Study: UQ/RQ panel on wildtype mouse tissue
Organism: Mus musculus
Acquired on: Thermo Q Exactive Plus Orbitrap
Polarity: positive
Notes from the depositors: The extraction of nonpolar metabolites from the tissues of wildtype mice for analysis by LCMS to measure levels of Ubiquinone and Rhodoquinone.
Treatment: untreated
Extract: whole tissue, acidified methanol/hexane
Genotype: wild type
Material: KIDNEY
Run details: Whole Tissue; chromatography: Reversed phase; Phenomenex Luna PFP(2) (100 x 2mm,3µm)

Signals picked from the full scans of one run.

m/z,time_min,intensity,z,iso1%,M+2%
931.524,0.51,2.0e4,-,-,-
860.524,0.51,1.8e4,-,-,-
907.593,0.51,2.6e4,-,-,-
883.532,0.51,2.2e4,1,85,-
731.597,0.52,2.0e4,-,-,-
900.570,0.52,1.9e4,-,-,-
882.493,0.52,2.4e4,-,-,-
942.485,0.52,2.4e4,-,-,-
840.557,0.53,2.5e4,-,-,-
856.564,0.53,1.7e4,-,-,-
880.601,0.53,2.4e4,-,-,-
860.509,0.53,2.1e4,-,-,-
861.531,0.53,1.8e4,-,-,-
907.623,0.53,2.7e4,-,-,-
815.704,0.54,4.0e4,1,39,-
627.203,0.56,2.7e4,1,32,-
815.694,0.58,2.3e4,-,-,-
830.561,0.59,2.1e4,-,-,-
929.608,0.59,2.1e4,-,-,-
815.703,0.60,3.1e4,-,-,-
830.567,0.61,2.4e4,-,-,-
779.568,0.61,1.9e4,-,-,-
860.523,0.61,1.8e4,-,-,-
858.509,0.62,2.5e4,-,-,-
907.596,0.62,2.3e4,-,-,-
701.533,0.62,3.6e4,-,-,-
788.524,0.63,3.7e4,-,-,-
700.528,0.63,6.4e4,-,-,-
880.576,0.64,1.9e4,-,-,-
912.569,0.64,3.8e4,-,-,-
765.525,0.64,3.3e4,-,-,-
745.564,0.64,2.3e4,-,-,-
772.538,0.64,2.3e4,1,59,-
852.522,0.64,1.8e4,-,-,-
727.547,0.64,5.2e4,-,-,-
763.548,0.64,4.4e4,-,-,-
755.547,0.64,3.6e4,-,-,-
839.552,0.64,2.7e4,-,-,-
758.227,0.64,2.4e4,-,-,-
789.531,0.65,1.8e4,-,-,-
706.535,0.65,2.4e4,-,-,-
626.521,0.65,2.0e4,-,-,-
716.527,0.65,5.1e4,-,-,-
747.581,0.65,3.6e4,-,-,-
876.542,0.65,3.1e4,-,-,-
930.589,0.65,1.7e4,-,-,-
830.543,0.65,3.5e4,1,44,-
772.561,0.65,2.9e4,-,-,-
880.576,0.65,2.3e4,-,-,-
882.488,0.65,2.3e4,-,-,-
890.588,0.65,2.3e4,-,-,-
733.557,0.66,4.1e4,-,-,-
858.497,0.66,2.1e4,-,-,-
741.528,0.66,4.8e4,-,-,-
731.602,0.66,2.1e4,-,-,-
863.569,0.66,1.9e4,-,-,-
704.583,0.66,5.1e4,-,-,-
753.563,0.66,4.5e4,-,-,-
840.548,0.66,2.9e4,-,-,-
616.464,0.67,4.7e4,1,27,-
821.614,0.67,3.0e4,-,-,-
883.521,0.67,2.1e4,-,-,-
717.525,0.67,2.1e4,-,-,-
908.504,0.67,1.7e4,-,-,-
902.561,0.67,2.1e4,-,-,-
789.644,0.67,3.0e4,-,-,-
815.709,0.68,5.4e4,-,-,-
705.585,0.68,2.1e4,-,-,-
815.693,0.68,6.6e4,-,-,-
728.555,0.68,2.9e4,-,-,-
706.533,0.68,2.0e4,-,-,-
749.530,0.68,5.6e4,-,-,-
814.668,0.68,3.4e4,-,-,-
892.490,0.69,2.1e4,-,-,-
796.585,0.69,4.9e4,-,-,-
821.611,0.69,3.1e4,-,-,-
931.539,0.69,1.8e4,-,-,-
833.586,0.69,5.1e4,-,-,-
789.623,0.69,3.1e4,-,-,-
858.510,0.70,2.6e4,-,-,-
674.506,0.70,2.4e4,-,-,-
717.531,0.71,2.0e4,-,-,-
731.594,0.71,1.8e4,-,-,-
907.624,0.72,3.7e4,-,-,-
878.579,0.72,1.9e4,-,-,-
930.615,0.72,2.9e4,-,-,-
758.228,0.73,2.7e4,-,-,-
760.218,0.73,1.9e4,-,-,-
876.539,0.73,3.5e4,-,-,-
880.602,0.73,3.0e4,-,-,-
900.550,0.73,2.2e4,-,-,-
601.336,0.73,2.0e4,-,-,-
900.566,0.73,1.8e4,-,-,-
731.607,0.73,2.0e4,-,-,-
890.587,0.74,2.4e4,-,-,-
913.569,0.74,1.8e4,-,-,-
653.545,0.74,4.2e4,-,-,-
926.519,0.74,3.0e4,-,-,-
680.480,0.74,2.8e4,-,-,-
859.528,0.74,2.1e4,-,-,-
902.570,0.74,2.1e4,-,-,-
832.243,0.74,1.9e4,-,-,-
863.563,0.74,1.9e4,-,-,-
856.562,0.74,2.0e4,-,-,-
850.498,0.75,2.0e4,-,-,-
833.241,0.75,1.8e4,-,-,-
925.513,0.75,5.1e4,-,-,-
929.588,0.75,4.9e4,-,-,-
831.540,0.75,4.2e4,-,-,-
798.534,0.75,2.4e4,-,-,-
833.440,0.76,3.3e4,-,-,-
876.537,0.76,3.0e4,-,-,-
844.525,0.76,4.1e4,1,62,48
927.526,0.76,2.0e4,-,-,-
931.528,0.77,1.8e4,-,-,-
854.574,0.77,3.3e4,1,56,67
804.559,0.77,6.9e4,1,48,-
772.533,0.78,3.3e4,-,-,-
722.506,0.78,2.3e4,-,-,-
852.511,0.78,2.1e4,-,-,-
796.572,0.78,3.9e4,-,-,-
730.553,0.78,3.1e4,-,-,-
731.588,0.78,1.8e4,-,-,-
856.564,0.79,2.2e4,-,-,-
757.557,0.79,2.0e4,-,-,-
717.531,0.80,1.9e4,-,-,-
883.521,0.80,1.8e4,-,-,-
858.506,0.81,3.0e4,-,-,-
789.529,0.81,1.8e4,-,-,-
868.473,0.81,2.0e4,1,52,-
788.543,0.82,3.3e4,-,-,-
831.551,0.82,2.0e4,-,-,-
797.589,0.83,1.9e4,-,-,-
739.549,0.83,3.9e4,-,-,-
859.528,0.83,3.1e4,-,-,-
789.529,0.83,1.7e4,-,-,-
789.624,0.83,2.5e4,-,-,-
706.535,0.83,1.8e4,-,-,-
772.570,0.84,3.5e4,-,-,-
841.563,0.85,1.7e4,-,-,-
840.553,0.86,3.6e4,-,-,-
789.648,0.87,2.8e4,-,-,-
692.525,0.87,3.3e4,-,-,-
831.569,0.87,1.8e4,-,-,-
768.263,0.87,1.9e4,-,-,-
706.541,0.88,1.8e4,-,-,-
890.597,0.88,2.1e4,-,-,-
907.598,0.89,2.1e4,-,-,-
856.508,0.89,2.0e4,-,-,-
798.557,0.89,2.0e4,-,-,-
840.543,0.89,2.8e4,-,-,-
816.700,0.89,2.0e4,-,-,-
789.467,0.89,2.2e4,-,-,-
798.542,0.89,2.0e4,-,-,-
863.573,0.89,1.7e4,-,-,-
830.550,0.90,3.9e4,-,-,-
772.564,0.90,3.6e4,-,-,-
693.525,0.91,1.9e4,-,-,-
709.504,0.91,2.8e4,-,-,-
856.521,0.91,2.4e4,-,-,-
706.539,0.92,2.1e4,-,-,-
892.495,0.92,2.2e4,-,-,-
789.624,0.93,2.7e4,-,-,-
902.567,0.93,1.7e4,-,-,-
709.511,0.94,2.3e4,-,-,-
665.464,0.95,3.4e4,-,-,-
868.475,0.95,2.8e4,-,-,-
839.550,0.95,2.8e4,-,-,-
951.509,0.97,3.2e4,-,-,-
765.527,0.97,2.8e4,-,-,-
840.543,0.97,2.8e4,-,-,-
758.226,0.97,2.4e4,-,-,-
855.566,0.97,1.8e4,-,-,-
874.490,0.98,1.8e4,-,-,-
831.550,0.98,2.3e4,-,-,-
951.001,0.98,2.7e4,-,-,-
856.517,0.99,2.9e4,-,-,-
789.646,0.99,3.1e4,-,-,-
869.490,0.99,1.8e4,-,-,-
840.549,1.00,2.9e4,-,-,-
892.495,1.00,2.0e4,-,-,-
762.566,1.01,6.3e4,-,-,-
816.699,1.01,1.8e4,-,-,-
869.475,1.01,1.9e4,-,-,-
892.507,1.02,2.0e4,-,-,-
788.544,1.02,3.8e4,-,-,-
797.586,1.02,2.0e4,-,-,-
831.551,1.02,2.3e4,-,-,-
822.458,1.03,2.9e4,-,-,-
858.514,1.03,3.1e4,-,-,-
758.234,1.03,2.4e4,-,-,-
688.520,1.03,1.9e4,-,-,-
926.520,1.03,2.1e4,-,-,-
789.645,1.04,3.3e4,-,-,-
856.536,1.04,2.5e4,-,-,-
884.533,1.05,2.3e4,-,-,-
876.529,1.05,2.1e4,-,-,-
817.587,1.05,5.3e4,-,-,-
765.529,1.06,2.4e4,-,-,-
788.543,1.06,3.6e4,-,-,-
644.495,1.06,2.0e4,-,-,-
876.540,1.06,2.8e4,-,-,-
831.570,1.07,2.4e4,-,-,-
890.601,1.07,2.2e4,-,-,-
722.508,1.07,1.9e4,-,-,-
863.568,1.07,1.7e4,-,-,-
858.505,1.08,3.2e4,-,-,-
860.523,1.08,2.2e4,-,-,-
815.695,1.08,6.4e4,-,-,-
929.589,1.08,3.2e4,-,-,-
763.566,1.08,2.2e4,-,-,-
762.551,1.09,5.2e4,-,-,-
762.572,1.11,5.0e4,-,-,-
797.581,1.11,1.9e4,-,-,-
874.493,1.11,1.9e4,-,-,-
798.532,1.11,1.8e4,-,-,-
876.541,1.12,2.5e4,-,-,-
856.524,1.12,2.8e4,-,-,-
831.558,1.13,2.3e4,-,-,-
890.590,1.13,2.4e4,-,-,-
763.557,1.13,2.4e4,-,-,-
854.570,1.14,3.2e4,1,52,-
892.499,1.14,2.1e4,-,-,-
758.226,1.14,2.7e4,-,-,-
866.474,1.15,1.7e4,-,-,-
798.526,1.15,2.0e4,-,-,-
850.499,1.15,1.8e4,-,-,-
763.567,1.16,2.1e4,-,-,-
857.532,1.16,1.9e4,-,-,-
859.531,1.16,2.9e4,-,-,-
884.529,1.16,2.5e4,-,-,-
880.603,1.16,2.2e4,-,-,-
876.533,1.17,2.9e4,-,-,-
769.265,1.17,2.1e4,-,-,-
831.570,1.17,2.6e4,-,-,-
762.570,1.18,5.0e4,-,-,-
856.534,1.18,3.4e4,-,-,-
815.542,1.18,6.7e4,-,-,-
789.646,1.18,2.9e4,-,-,-
859.524,1.18,2.4e4,-,-,-
874.499,1.18,2.2e4,-,-,-
926.520,1.18,1.9e4,-,-,-
902.568,1.18,1.8e4,-,-,-
890.600,1.20,2.4e4,-,-,-
706.531,1.20,1.8e4,-,-,-
856.518,1.20,3.2e4,-,-,-
797.583,1.20,1.9e4,-,-,-
823.479,1.21,1.8e4,-,-,-
815.557,1.21,6.5e4,-,-,-
765.531,1.21,2.5e4,-,-,-
614.484,1.21,2.1e4,1,40,-
874.481,1.21,2.0e4,-,-,-
758.220,1.22,2.0e4,-,-,-
789.533,1.22,1.8e4,-,-,-
815.712,1.22,5.4e4,-,-,-
788.542,1.22,3.6e4,-,-,-
866.470,1.22,1.8e4,-,-,-
789.627,1.23,2.2e4,-,-,-
857.518,1.23,1.8e4,-,-,-
762.572,1.23,5.0e4,-,-,-
890.602,1.23,2.3e4,-,-,-
757.558,1.23,1.9e4,-,-,-
868.476,1.24,4.1e4,1,59,-
840.545,1.24,3.2e4,-,-,-
913.573,1.24,1.8e4,-,-,-
880.582,1.24,1.9e4,-,-,-
856.513,1.25,2.9e4,-,-,-
890.583,1.25,2.1e4,-,-,-
885.546,1.25,2.5e4,-,-,-
763.558,1.25,1.8e4,-,-,-
831.568,1.26,3.2e4,-,-,-
758.238,1.26,2.3e4,-,-,-
797.591,1.26,2.0e4,-,-,-
890.600,1.26,2.0e4,-,-,-
762.593,1.26,4.7e4,-,-,-
815.695,1.27,5.7e4,-,-,-
857.523,1.28,1.8e4,-,-,-
815.558,1.28,6.9e4,-,-,-
765.534,1.28,2.1e4,-,-,-
789.543,1.28,2.0e4,-,-,-
874.483,1.28,1.9e4,-,-,-
822.457,1.28,3.0e4,-,-,-
840.545,1.29,3.2e4,-,-,-
769.265,1.29,2.4e4,-,-,-
880.605,1.29,2.3e4,-,-,-
765.526,1.29,2.2e4,-,-,-
884.526,1.29,2.8e4,-,-,-
769.851,1.30,2.2e4,-,-,-
758.223,1.30,2.7e4,-,-,-
890.600,1.30,2.4e4,-,-,-
853.513,1.31,2.6e4,-,-,-
789.542,1.31,2.0e4,-,-,-
858.513,1.31,4.4e4,-,-,-
762.599,1.32,4.9e4,-,-,-
821.614,1.32,3.6e4,-,-,-
815.695,1.32,6.0e4,-,-,-
869.475,1.33,2.6e4,-,-,-
789.647,1.34,3.3e4,-,-,-
731.606,1.34,3.3e4,-,-,-
856.523,1.34,3.6e4,-,-,-
816.699,1.34,1.9e4,-,-,-
853.507,1.35,2.5e4,-,-,-
769.265,1.35,2.4e4,-,-,-
601.438,1.35,2.0e4,-,-,-
892.505,1.35,1.8e4,-,-,-
876.527,1.35,2.5e4,-,-,-
765.536,1.35,2.0e4,-,-,-
762.574,1.36,4.7e4,-,-,-
874.499,1.36,2.0e4,-,-,-
722.509,1.36,1.8e4,-,-,-
788.544,1.36,3.5e4,-,-,-
876.531,1.37,2.6e4,-,-,-
857.522,1.37,2.4e4,-,-,-
762.598,1.37,4.8e4,-,-,-
880.581,1.38,2.0e4,-,-,-
797.592,1.38,1.8e4,-,-,-
854.573,1.38,3.1e4,-,-,-
815.695,1.39,5.9e4,-,-,-
856.531,1.40,3.3e4,-,-,-
768.787,1.40,3.2e4,-,-,-
769.851,1.40,1.9e4,-,-,-
942.483,1.40,1.7e4,-,-,-
853.513,1.41,2.5e4,-,-,-
874.485,1.41,1.8e4,-,-,-
769.265,1.41,2.6e4,-,-,-
858.522,1.42,4.1e4,-,-,-
788.543,1.42,3.6e4,-,-,-
857.531,1.42,1.8e4,-,-,-
762.575,1.42,4.8e4,-,-,-
692.524,1.42,2.3e4,-,-,-
797.584,1.43,2.1e4,-,-,-
880.581,1.43,2.0e4,-,-,-
789.550,1.43,1.9e4,-,-,-
858.511,1.43,3.3e4,-,-,-
869.474,1.43,2.3e4,1,53,-
874.500,1.44,2.0e4,-,-,-
858.518,1.44,4.1e4,-,-,-
763.582,1.46,1.8e4,-,-,-
765.533,1.46,2.0e4,-,-,-
769.850,1.46,1.9e4,-,-,-
768.322,1.46,5.1e4,-,-,-
859.531,1.46,2.8e4,-,-,-
885.541,1.46,2.7e4,-,-,-
788.544,1.47,3.7e4,1,43,-
864.600,1.47,2.0e4,-,-,-
789.645,1.47,2.9e4,-,-,-
833.243,1.47,1.8e4,-,-,-
840.545,1.48,3.6e4,-,-,-
856.528,1.48,3.4e4,-,-,-
816.700,1.49,2.2e4,-,-,-
788.544,1.49,3.5e4,-,-,-
874.487,1.49,2.0e4,-,-,-
768.264,1.50,5.3e4,-,-,-
880.602,1.50,2.1e4,-,-,-
876.539,1.50,2.3e4,-,-,-
762.578,1.51,4.8e4,-,-,-
768.179,1.52,1.9e4,-,-,-
762.600,1.52,4.7e4,-,-,-
789.629,1.52,3.0e4,-,-,-
772.572,1.53,5.1e4,-,-,-
857.531,1.53,2.2e4,-,-,-
789.543,1.53,2.0e4,-,-,-
765.536,1.53,2.0e4,-,-,-
788.544,1.54,3.7e4,-,-,-
860.518,1.54,1.8e4,-,-,-
869.484,1.55,2.2e4,-,-,-
864.602,1.55,2.0e4,-,-,-
880.580,1.55,1.8e4,-,-,-
797.581,1.55,2.0e4,-,-,-
762.578,1.56,5.0e4,-,-,-
692.529,1.56,2.4e4,-,-,-
890.599,1.56,2.3e4,-,-,-
768.845,1.56,5.4e4,-,-,-
815.714,1.57,6.2e4,-,-,-
907.623,1.57,3.5e4,-,-,-
769.847,1.58,2.6e4,-,-,-
768.929,1.58,2.1e4,-,-,-
857.528,1.58,2.0e4,-,-,-
816.698,1.58,1.8e4,-,-,-
768.179,1.59,1.8e4,-,-,-
863.573,1.59,1.9e4,-,-,-
768.785,1.60,5.0e4,-,-,-
860.523,1.60,1.8e4,-,-,-
768.777,1.61,4.9e4,-,-,-
709.510,1.61,2.0e4,-,-,-
762.581,1.62,4.7e4,-,-,-
789.625,1.62,2.3e4,-,-,-
857.527,1.62,1.8e4,-,-,-
831.565,1.63,4.4e4,-,-,-
758.222,1.63,2.2e4,-,-,-
722.508,1.63,1.8e4,-,-,-
874.500,1.63,2.0e4,-,-,-
657.205,1.65,1.8e4,-,-,-
890.599,1.65,2.4e4,-,-,-
926.514,1.65,2.0e4,-,-,-
816.699,1.65,1.8e4,-,-,-
762.601,1.65,4.9e4,-,-,-
840.544,1.65,3.2e4,-,-,-
876.533,1.65,2.9e4,-,-,-
850.515,1.66,2.3e4,-,-,-
